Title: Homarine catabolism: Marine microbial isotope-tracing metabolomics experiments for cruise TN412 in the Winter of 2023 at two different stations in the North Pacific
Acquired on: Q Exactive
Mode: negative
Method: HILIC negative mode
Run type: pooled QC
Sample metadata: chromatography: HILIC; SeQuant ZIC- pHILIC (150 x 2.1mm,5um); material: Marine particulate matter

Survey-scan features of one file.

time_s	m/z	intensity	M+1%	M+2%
691	128.034	6.9e4	-	-
691	215.094	6.4e4	-	-
691	149.082	6.0e4	-	-
691	240.089	6.0e4	-	-
691	109.051	6.0e4	-	-
691	61.004	5.9e4	-	-
691	141.066	5.4e4	-	-
691	163.070	4.9e4	-	-
692	80.964	4.6e5	-	-
692	96.056	2.6e5	-	-
692	134.071	2.0e5	-	-
692	190.073	2.0e5	-	-
692	216.089	2.0e5	-	-
692	94.004	1.6e5	-	-
692	166.061	1.5e5	-	-
692	135.067	1.5e5	-	-
692	164.082	1.4e5	-	-
692	117.020	1.2e5	-	-
692	203.093	1.2e5	-	-
692	228.089	1.2e5	-	-
692	158.072	1.0e5	-	-
692	200.057	9.1e4	-	-
692	205.073	9.0e4	-	-
692	94.040	8.9e4	-	-
692	199.073	8.8e4	-	-
692	210.059	8.6e4	-	-
692	239.105	7.6e4	-	-
692	226.073	6.9e4	-	-
692	170.047	6.6e4	-	-
692	167.057	6.4e4	-	-
692	149.035	5.9e4	-	-
692	201.089	5.8e4	-	-
692	64.005	5.5e4	-	-
692	186.067	5.4e4	-	-
692	168.077	5.1e4	-	-
692	103.029	4.8e4	-	-
692	192.077	4.8e4	-	-
692	187.081	4.7e4	-	-
693	79.956	1.3e5	-	-
693	89.023	1.3e5	-	-
693	138.019	6.9e4	-	-
693	203.057	5.4e4	-	-
694	61.017	4.3e5	-	-
694	88.039	1.8e5	-	-
694	61.027	6.3e4	-	-
694	252.100	5.0e4	-	-
695	125.003	5.8e4	-	-
695	207.088	5.6e4	-	-
695	219.088	5.6e4	-	-
695	87.019	5.4e4	-	-
696	113.023	8.2e4	-	-
696	125.071	5.7e4	-	-
696	197.083	5.4e4	-	-
696	257.116	5.1e4	-	-
697	123.067	6.2e4	-	-
697	96.019	4.8e4	-	-
698	318.096	5.2e5	11	-
698	86.024	3.7e5	-	-
698	256.096	2.0e5	-	-
698	84.019	1.9e5	-	-
698	214.081	1.3e5	-	-
698	94.004	1.3e5	-	-
698	121.028	1.0e5	-	-
698	165.040	9.5e4	-	-
698	242.080	8.2e4	-	-
698	61.036	7.2e4	-	-
698	85.040	7.2e4	-	-
698	108.032	6.8e4	-	-
698	115.050	6.4e4	-	-
698	218.104	6.3e4	-	-
698	96.032	5.7e4	-	-
698	148.070	5.5e4	-	-
698	130.027	5.0e4	-	-
698	217.084	4.8e4	-	-
699	100.984	4.3e5	-	-
699	96.959	3.5e5	-	-
699	76.990	2.9e5	-	-
699	197.022	2.0e5	-	-
699	61.115	1.8e5	-	-
699	122.967	1.7e5	-	-
699	80.011	1.6e5	-	-
699	143.107	9.6e4	-	-
699	162.959	7.5e4	-	-
699	144.975	6.0e4	-	-
699	188.939	5.9e4	-	-
699	237.002	5.1e4	-	-
699	99.055	4.7e4	-	-
699	192.988	4.7e4	-	-
699	115.029	1.3e5	-	-
699	77.968	8.6e4	-	-
699	223.074	7.0e4	-	-
699	108.044	5.9e4	-	-
699	152.995	5.5e4	-	-
699	220.084	5.0e4	-	-
700	108.039	1.5e5	-	-
700	78.958	1.1e5	-	-
700	97.003	6.9e4	-	-
700	227.105	5.9e4	-	-
700	218.068	5.8e4	-	-
700	160.070	5.8e4	-	-
700	190.062	5.0e4	-	-
701	108.056	2.4e5	-	-
701	93.045	9.3e4	-	-
701	255.100	8.2e4	-	-
701	164.057	8.1e4	-	-
701	116.034	6.6e4	-	-
701	135.019	6.2e4	-	-
701	129.055	5.1e4	-	-
701	151.070	4.9e4	-	-
701	129.030	4.9e4	-	-
701	152.082	4.7e4	-	-
702	71.013	4.7e5	-	-
702	95.979	4.1e5	-	-
702	208.934	2.6e5	-	-
702	96.976	2.6e5	-	-
702	134.960	2.0e5	-	-
702	173.957	9.7e4	-	-
702	78.966	8.8e4	-	-
702	174.954	5.5e4	-	-
702	194.905	5.4e4	-	-
702	142.962	5.1e4	-	-
702	170.996	4.8e4	-	-
703	154.947	4.0e5	-	-
703	119.060	1.6e5	-	-
703	101.023	1.3e5	-	-
703	210.931	1.0e5	-	-
703	96.984	9.0e4	-	-
703	61.027	7.1e4	-	-
703	137.071	5.7e4	-	-
703	170.072	5.4e4	-	-
703	96.044	5.2e4	-	-
703	139.062	5.2e4	-	-
703	321.050	5.2e4	-	-
703	267.100	5.0e4	-	-
704	237.124	8.6e4	-	-
704	178.036	8.5e4	-	-
704	137.054	5.4e4	-	-
705	232.924	6.5e4	-	-
706	91.021	1.5e5	-	-
706	95.975	1.1e5	-	-
707	122.035	5.2e5	-	-
707	121.059	7.6e4	-	-
707	160.070	5.6e4	-	-
710	132.983	2.9e5	-	-
711	96.969	5.3e5	-	-
711	211.037	2.5e5	-	-
712	280.104	5.7e4	-	-
713	61.017	3.4e5	-	-
714	145.061	4.3e5	-	-
715	276.102	5.1e4	-	-
716	188.954	5.8e4	-	-
718	148.961	1.6e5	-	-
719	164.057	4.7e4	-	-
720	331.115	9.0e4	-	-
721	131.045	1.2e5	-	-
721	112.998	6.2e4	-	-
721	117.091	5.9e4	-	-
722	115.075	1.9e5	-	-
722	123.030	4.8e4	-	-
724	131.045	7.7e4	-	-
726	82.040	5.4e5	-	-
727	81.045	4.7e5	-	-
727	117.020	7.0e4	-	-
727	227.105	5.1e4	-	-
728	214.933	5.7e4	-	-
728	61.004	5.4e4	-	-
730	180.958	1.8e5	-	-
730	280.906	6.5e4	-	-
730	203.928	4.8e4	-	-
730	121.029	4.5e5	-	-
731	246.930	7.9e4	-	-
731	85.040	4.8e4	-	-
732	341.109	3.3e5	13	-
732	172.976	1.2e5	-	-
732	238.949	1.0e5	-	-
733	140.965	2.9e5	-	-
734	96.959	1.8e5	-	-
734	222.915	6.0e4	-	-
736	256.947	5.5e4	-	-
737	146.045	1.5e5	-	-
737	123.030	5.5e4	-	-
737	135.038	4.8e4	-	-
737	93.019	4.8e4	-	-
737	218.105	4.7e4	-	-
741	93.008	3.3e5	-	-
741	119.060	1.4e5	-	-
741	118.004	5.4e4	-	-
741	96.044	5.1e4	-	-
741	134.054	4.8e4	-	-
742	122.035	5.5e5	5	-
742	124.051	3.4e5	-	-
742	119.024	1.7e5	-	-
742	346.056	1.3e5	-	-
742	117.020	1.0e5	-	-
742	147.030	9.1e4	-	-
742	185.046	7.0e4	-	-
742	180.077	6.9e4	-	-
742	267.100	4.6e4	-	-
743	149.082	5.7e4	-	-
744	104.034	1.1e5	-	-
744	206.952	5.7e4	-	-
745	61.017	3.1e5	-	-
745	201.089	4.9e4	-	-
747	214.048	4.2e5	11	-
747	117.019	9.4e4	-	-
747	229.084	5.9e4	-	-
748	71.013	5.0e4	-	-
749	61.036	7.8e4	-	-
750	116.927	1.4e5	-	-
752	122.967	1.5e5	-	-
752	112.985	4.9e4	-	-
753	102.055	4.8e5	-	-
753	61.001	1.9e5	-	-
753	147.048	1.5e5	-	-
753	211.912	6.2e4	-	-
754	76.003	9.7e4	-	-
754	61.027	6.7e4	-	-
754	284.009	5.3e4	-	-
754	123.030	4.7e4	-	-
755	63.999	7.3e4	-	-
755	272.054	6.9e4	-	-
755	132.039	4.8e4	-	-
756	117.020	8.2e4	-	-
756	103.052	5.7e4	-	-
756	291.991	5.4e4	-	-
757	244.016	6.6e4	-	-
757	217.073	5.5e4	-	-
758	151.062	4.0e5	-	-
758	186.025	3.4e5	-	-
758	168.027	3.3e5	-	-
758	152.059	3.2e5	-	-
758	202.003	1.1e5	-	-
758	149.055	1.0e5	-	-
758	150.058	8.7e4	-	-
758	106.068	6.5e4	-	-
758	315.069	5.7e4	-	-
759	147.042	3.6e5	12	-
759	151.056	7.2e4	-	-
759	134.048	6.3e4	-	-
759	129.031	6.1e4	-	-
759	170.046	5.8e4	-	-
759	68.024	4.7e4	-	-
760	117.020	1.0e5	-	-
760	226.018	9.1e4	-	-
760	118.004	4.7e4	-	-
760	131.082	5.5e4	-	-
761	194.997	8.0e4	-	-
761	101.035	4.6e4	-	-
762	61.005	6.3e4	-	-
764	61.001	3.7e5	-	-
765	141.001	7.9e4	-	-
766	117.019	8.0e4	-	-
766	116.034	5.2e4	-	-
767	61.027	7.3e4	-	-
767	78.958	5.9e4	-	-
768	339.024	1.2e5	-	-
768	339.037	1.0e5	-	-
768	181.014	7.1e4	-	-
769	96.959	1.1e5	-	-
769	126.030	6.0e4	-	-
769	108.044	4.7e4	-	-
770	193.072	1.1e5	-	-
770	227.105	5.2e4	-	-
770	93.019	5.0e4	-	-
770	201.089	4.8e4	-	-
771	182.058	5.1e4	-	-
772	214.080	1.2e5	-	-
773	61.001	2.1e5	-	-
773	88.039	8.9e4	-	-
774	154.011	5.9e4	-	-
774	66.017	5.2e4	-	-
774	117.020	8.8e4	-	-
775	172.010	5.9e4	-	-
779	61.017	3.5e5	-	-
780	82.040	5.6e5	-	-
780	96.959	1.2e5	-	-
780	141.066	7.1e4	-	-
780	122.054	6.8e4	-	-
782	182.047	4.9e4	-	-
784	156.942	1.4e5	-	-
785	61.027	6.2e4	-	-
785	112.051	4.9e4	-	-
785	306.050	4.7e4	-	-
786	95.024	5.2e5	6	-
786	61.001	3.8e5	-	-
786	205.073	1.3e5	-	-
786	117.020	1.1e5	-	-
786	135.038	6.2e4	-	-
786	152.082	6.2e4	-	-
786	218.105	6.2e4	-	-
786	115.050	6.1e4	-	-
786	100.003	6.0e4	-	-
786	139.062	5.1e4	-	-
786	61.036	7.2e4	-	-
787	415.146	1.8e5	-	-
788	61.001	1.6e5	-	-
790	109.051	5.2e4	-	-
791	96.959	5.2e4	-	-
792	171.006	1.8e5	-	-
793	61.017	2.9e5	-	-
794	214.081	1.2e5	-	-
795	130.040	4.4e5	-	-
795	121.028	7.2e4	-	-
795	211.912	4.7e4	-	-
796	265.910	5.7e4	-	-
797	147.029	1.7e5	-	-
797	61.027	7.4e4	-	-
797	160.070	6.7e4	-	-
797	165.019	6.5e4	-	-
797	119.043	4.8e4	-	-
798	222.915	5.7e4	-	-
799	73.028	1.9e5	-	-
799	240.089	5.1e4	-	-
799	93.008	3.3e5	-	-
799	61.001	3.2e5	-	-
799	164.065	5.4e4	-	-
800	61.036	6.6e4	-	-
800	170.047	6.3e4	-	-
801	122.035	5.6e5	-	-
802	119.060	1.6e5	-	-
802	323.029	7.2e4	-	-
802	139.062	5.6e4	-	-
804	96.032	4.7e4	-	-
804	118.004	4.7e4	-	-
807	180.957	1.5e5	-	-
807	167.997	5.3e4	-	-
808	61.027	6.5e4	-	-
808	224.094	5.0e4	-	-
809	145.013	1.8e5	-	-
809	205.159	7.6e4	-	-
809	245.914	5.1e4	-	-
811	104.024	1.7e5	-	-
811	101.023	1.0e5	-	-
811	123.067	7.2e4	-	-
811	226.073	6.7e4	-	-
811	207.088	5.6e4	-	-
811	151.070	5.3e4	-	-
811	192.077	4.8e4	-	-
812	117.020	1.1e5	-	-
812	125.071	5.7e4	-	-
812	141.066	5.2e4	-	-
812	96.019	5.0e4	-	-
812	119.043	5.0e4	-	-
812	93.028	7.3e4	-	-
812	246.100	4.8e4	-	-
813	177.040	7.6e4	-	-
814	99.055	5.3e4	-	-
815	95.024	5.2e5	-	-
815	134.071	2.2e5	-	-
815	107.037	1.2e5	-	-
815	66.017	6.1e4	-	-
815	96.032	5.3e4	-	-
815	135.038	5.3e4	-	-
815	176.065	5.2e4	-	-
815	80.024	4.7e4	-	-
818	61.017	3.2e5	-	-
818	211.912	4.7e4	-	-
819	333.059	9.4e4	-	-
820	61.002	1.5e5	-	-
820	61.027	5.5e4	-	-
823	89.023	9.0e4	-	-
823	108.044	6.2e4	-	-
823	174.974	5.2e4	-	-
824	88.003	4.9e4	-	-
825	166.054	2.2e5	-	-
825	174.940	7.3e4	-	-
826	61.006	8.0e4	-	-
826	131.060	6.0e4	-	-
826	108.032	5.5e4	-	-
826	178.073	5.1e4	-	-
826	99.055	5.0e4	-	-
827	198.956	8.3e4	-	-
827	246.930	5.9e4	-	-
827	186.067	4.7e4	-	-
828	76.990	3.2e5	-	-
828	117.020	1.4e5	-	-
828	110.024	1.0e5	-	-
828	187.073	5.0e4	-	-
828	134.054	4.8e4	-	-
828	175.024	1.7e5	-	-
828	121.028	9.5e4	-	-
829	222.915	5.4e4	-	-
830	246.100	5.0e4	-	-
831	76.987	4.1e5	-	-
831	96.959	1.4e5	-	-
831	141.965	5.5e4	-	-
831	109.051	5.0e4	-	-
831	153.066	4.8e4	-	-
832	117.045	9.8e4	-	-
833	150.030	1.3e5	-	-
833	123.030	7.4e4	-	-
833	61.036	7.2e4	-	-
833	100.003	5.9e4	-	-
833	152.082	5.7e4	-	-
833	96.019	5.0e4	-	-
833	107.060	4.7e4	-	-
834	121.029	1.7e5	-	-
835	172.051	7.8e4	-	-
835	215.094	6.4e4	-	-
835	137.071	6.1e4	-	-
